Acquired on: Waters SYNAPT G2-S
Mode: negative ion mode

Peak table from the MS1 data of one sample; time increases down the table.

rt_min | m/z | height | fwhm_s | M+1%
11.28 | 304.203 | 4.7e2 | 10 | -
11.28 | 662.365 | 4.5e2 | 11 | -
11.28 | 355.320 | 4.2e2 | 16 | -
11.28 | 528.306 | 4.1e2 | 31 | -
11.30 | 489.276 | 2.5e3 | 26 | 28
11.30 | 656.376 | 2.1e3 | 5 | -
11.30 | 552.329 | 1.6e3 | 4 | -
11.30 | 436.318 | 1.4e3 | 5 | -
11.30 | 534.261 | 1.2e3 | 18 | 38
11.30 | 400.285 | 8.9e2 | 3 | -
11.30 | 586.354 | 8.7e2 | 11 | -
11.30 | 842.479 | 6.1e2 | 22 | -
11.30 | 458.258 | 5.9e2 | 19 | -
11.30 | 830.518 | 5.4e2 | 23 | -
11.30 | 918.577 | 4.7e2 | 6 | -
11.31 | 227.202 | 2.5e3 | 4 | -
11.31 | 623.415 | 1.7e3 | 3 | -
11.31 | 559.336 | 1.4e3 | 7 | -
11.31 | 643.299 | 8.1e2 | 9 | -
11.31 | 842.588 | 7.6e2 | 11 | 63
11.31 | 672.385 | 7.4e2 | 6 | -
11.31 | 636.384 | 6.1e2 | 10 | -
11.31 | 613.393 | 4.2e2 | 5 | -
11.33 | 277.123 | 2.2e3 | 6 | -
11.33 | 576.329 | 1.8e3 | 5 | -
11.33 | 740.218 | 1.3e3 | 8 | 41
11.33 | 638.296 | 1.2e3 | 11 | -
11.33 | 562.335 | 1.2e3 | 8 | -
11.33 | 934.428 | 9.4e2 | 16 | 76
11.33 | 803.523 | 7.5e2 | 20 | -
11.35 | 382.238 | 1.3e3 | 5 | -
11.35 | 688.417 | 4.5e2 | 11 | -
11.38 | 489.311 | 1.8e3 | 4 | -
11.38 | 621.433 | 1.8e3 | 7 | 41
11.38 | 900.429 | 1.1e3 | 5 | 48
11.38 | 621.365 | 9.5e2 | 18 | -
11.38 | 365.235 | 7.1e2 | 40 | -
11.38 | 479.320 | 6.5e2 | 30 | -
11.38 | 585.363 | 5.8e2 | 19 | -
11.38 | 409.261 | 5.3e2 | 24 | -
11.39 | 910.541 | 3.1e3 | 22 | 60
11.39 | 299.258 | 3.1e3 | 5 | -
11.39 | 427.320 | 2.0e3 | 5 | 40
11.39 | 481.298 | 1.7e3 | 18 | -
11.39 | 622.370 | 1.5e3 | 7 | 20
11.39 | 606.377 | 1.3e3 | 6 | -
11.39 | 366.301 | 8.5e2 | 7 | -
11.39 | 322.234 | 6.8e2 | 10 | -
11.39 | 565.235 | 5.9e2 | 4 | -
11.39 | 618.341 | 5.3e2 | 20 | -
11.39 | 844.494 | 5.0e2 | 6 | -
11.39 | 659.409 | 4.8e2 | 5 | -
11.39 | 546.279 | 4.2e2 | 15 | -
11.39 | 349.242 | 4.1e2 | 18 | -
11.39 | 377.196 | 4.0e2 | 23 | -
11.41 | 681.402 | 2.7e3 | 16 | 43
11.41 | 160.936 | 2.4e3 | 13 | -
11.41 | 883.524 | 1.8e3 | 7 | 42
11.41 | 690.394 | 1.6e3 | 6 | -
11.41 | 476.278 | 1.3e3 | 22 | -
11.41 | 385.146 | 9.6e2 | 5 | -
11.41 | 251.132 | 8.3e2 | 13 | -
11.41 | 231.211 | 8.2e2 | 6 | -
11.41 | 221.154 | 7.6e2 | 7 | -
11.41 | 828.502 | 7.5e2 | 10 | -
11.41 | 527.296 | 7.0e2 | 6 | -
11.41 | 479.280 | 6.9e2 | 9 | -
11.41 | 533.290 | 6.8e2 | 16 | -
11.41 | 511.301 | 6.6e2 | 13 | -
11.41 | 449.326 | 5.7e2 | 8 | -
11.41 | 868.499 | 4.5e2 | 10 | -
11.41 | 419.317 | 4.5e2 | 6 | -
11.41 | 708.460 | 4.4e2 | 12 | -
11.41 | 781.518 | 4.3e2 | 19 | -
11.41 | 686.328 | 4.2e2 | 25 | -
11.41 | 902.492 | 4.0e2 | 11 | -
11.41 | 453.283 | 4.0e2 | 18 | -
11.43 | 564.238 | 8.9e2 | 5 | -
11.43 | 652.377 | 8.2e2 | 7 | -
11.43 | 365.269 | 4.5e2 | 14 | -
11.43 | 281.249 | 4.1e2 | 11 | -
11.45 | 363.326 | 1.4e3 | 6 | -
11.45 | 664.256 | 5.6e2 | 7 | 54
11.45 | 950.574 | 4.6e2 | 21 | -
11.46 | 369.300 | 1.5e3 | 3 | -
11.46 | 660.385 | 6.9e2 | 20 | -
11.46 | 440.286 | 5.9e2 | 4 | -
11.46 | 808.472 | 4.2e2 | 11 | -
11.48 | 631.301 | 2.9e3 | 4 | 36
11.48 | 387.210 | 1.2e3 | 7 | -
11.48 | 666.397 | 9.6e2 | 8 | -
11.48 | 824.539 | 5.5e2 | 14 | -
11.50 | 594.376 | 1.3e3 | 12 | -
11.50 | 848.525 | 4.8e2 | 8 | -
11.50 | 325.275 | 4.4e2 | 6 | -
11.51 | 467.309 | 4.1e3 | 7 | -
11.51 | 277.123 | 1.9e3 | 5 | -
11.51 | 463.287 | 1.3e3 | 21 | 29
11.51 | 118.927 | 1.2e3 | 25 | -
11.51 | 672.385 | 1.1e3 | 5 | -
11.51 | 501.280 | 1.1e3 | 7 | 45
11.51 | 309.173 | 9.8e2 | 14 | -
11.51 | 337.238 | 8.5e2 | 5 | -
11.51 | 810.502 | 7.4e2 | 22 | -
11.51 | 341.269 | 7.2e2 | 13 | -
11.51 | 313.275 | 6.9e2 | 4 | -
11.51 | 235.101 | 6.6e2 | 18 | -
11.51 | 477.279 | 6.4e2 | 19 | -
11.51 | 425.257 | 6.2e2 | 5 | -
11.51 | 373.202 | 6.1e2 | 16 | -
11.51 | 457.289 | 5.9e2 | 8 | -
11.51 | 918.536 | 5.8e2 | 11 | -
11.51 | 840.541 | 5.7e2 | 6 | -
11.51 | 856.507 | 5.7e2 | 10 | -
11.51 | 505.338 | 5.7e2 | 15 | -
11.51 | 562.311 | 5.6e2 | 5 | -
11.51 | 498.259 | 5.3e2 | 7 | -
11.51 | 335.227 | 5.2e2 | 13 | -
11.51 | 177.903 | 5.2e2 | 12 | -
11.51 | 868.576 | 4.9e2 | 13 | -
11.51 | 333.246 | 4.9e2 | 23 | -
11.51 | 873.699 | 4.7e2 | 12 | -
11.51 | 902.514 | 4.2e2 | 7 | -
11.51 | 161.936 | 4.1e2 | 12 | -
11.53 | 421.226 | 3.5e3 | 15 | 27
11.53 | 377.163 | 2.8e3 | 5 | -
11.53 | 467.300 | 2.5e3 | 12 | -
11.53 | 307.195 | 2.4e3 | 13 | 18
11.53 | 307.222 | 1.6e3 | 15 | -
11.53 | 238.913 | 1.6e3 | 6 | -
11.53 | 778.499 | 1.6e3 | 16 | 47
11.53 | 199.851 | 1.4e3 | 5 | -
11.53 | 525.280 | 1.3e3 | 6 | -
11.53 | 195.906 | 1.1e3 | 7 | -
11.53 | 176.896 | 9.9e2 | 7 | -
11.53 | 294.182 | 9.7e2 | 15 | -
11.53 | 632.354 | 9.6e2 | 7 | -
11.53 | 534.355 | 9.5e2 | 12 | 44
11.53 | 528.272 | 9.2e2 | 17 | 34
11.53 | 266.151 | 9.1e2 | 23 | -
11.53 | 595.317 | 8.3e2 | 6 | 34
11.53 | 552.271 | 8.1e2 | 17 | -
11.53 | 387.217 | 7.5e2 | 8 | -
11.53 | 477.303 | 7.4e2 | 17 | -
11.53 | 632.392 | 7.4e2 | 7 | -
11.53 | 353.200 | 7.1e2 | 9 | -
11.53 | 536.371 | 6.8e2 | 8 | -
11.53 | 295.158 | 6.5e2 | 12 | -
11.53 | 263.131 | 5.8e2 | 18 | -
11.53 | 802.461 | 5.4e2 | 8 | -
11.53 | 353.342 | 5.4e2 | 8 | -
11.53 | 813.510 | 4.8e2 | 22 | -
11.53 | 439.271 | 4.6e2 | 9 | -
11.53 | 422.362 | 4.3e2 | 16 | -
11.53 | 514.283 | 4.1e2 | 27 | -
11.53 | 765.514 | 4.0e2 | 8 | -
11.53 | 313.238 | 4.0e2 | 8 | -
11.56 | 459.295 | 2.5e3 | 4 | -
11.56 | 223.134 | 2.4e3 | 7 | -
11.56 | 936.555 | 1.5e3 | 16 | 64
11.56 | 413.232 | 9.1e2 | 11 | -
11.56 | 505.273 | 7.6e2 | 6 | -
11.56 | 291.233 | 7.2e2 | 11 | -
11.56 | 159.939 | 7.1e2 | 13 | -
11.56 | 758.480 | 6.4e2 | 19 | -
11.56 | 702.397 | 4.8e2 | 7 | -
11.56 | 595.378 | 4.5e2 | 8 | -
11.58 | 810.512 | 6.8e2 | 3 | 56
11.58 | 835.400 | 6.1e2 | 12 | 37
11.58 | 419.153 | 4.5e2 | 13 | -
11.59 | 493.295 | 2.5e3 | 5 | 17
11.59 | 433.331 | 1.5e3 | 6 | -
11.59 | 678.268 | 8.6e2 | 6 | -
11.59 | 396.267 | 5.1e2 | 4 | -
11.59 | 325.238 | 4.2e2 | 5 | -
11.61 | 578.345 | 4.2e3 | 7 | 36
11.61 | 317.248 | 2.6e3 | 4 | 25
11.61 | 557.388 | 1.4e3 | 9 | -
11.61 | 834.399 | 1.3e3 | 11 | 31
11.61 | 285.244 | 1.2e3 | 5 | -
11.61 | 343.284 | 9.2e2 | 5 | -
11.61 | 485.313 | 8.5e2 | 5 | -
11.61 | 135.971 | 8.0e2 | 23 | -
11.63 | 429.173 | 4.2e3 | 4 | -
11.63 | 466.329 | 2.6e3 | 11 | 31
11.63 | 341.142 | 2.3e3 | 3 | -
11.63 | 309.205 | 5.3e2 | 5 | -
11.63 | 387.205 | 4.5e2 | 4 | -
11.63 | 571.350 | 4.3e2 | 6 | -
11.63 | 590.345 | 4.3e2 | 11 | -
11.63 | 636.424 | 4.2e2 | 6 | -
11.65 | 471.332 | 3.8e3 | 4 | 25
11.65 | 455.189 | 2.5e3 | 4 | -
11.65 | 592.358 | 4.1e2 | 6 | -
11.66 | 412.289 | 3.8e3 | 4 | 20
11.66 | 946.541 | 9.6e2 | 17 | 50
11.66 | 381.337 | 6.1e2 | 3 | -
11.66 | 569.367 | 5.6e2 | 5 | -
11.68 | 354.301 | 3.8e3 | 4 | -
11.68 | 457.317 | 1.5e3 | 4 | -
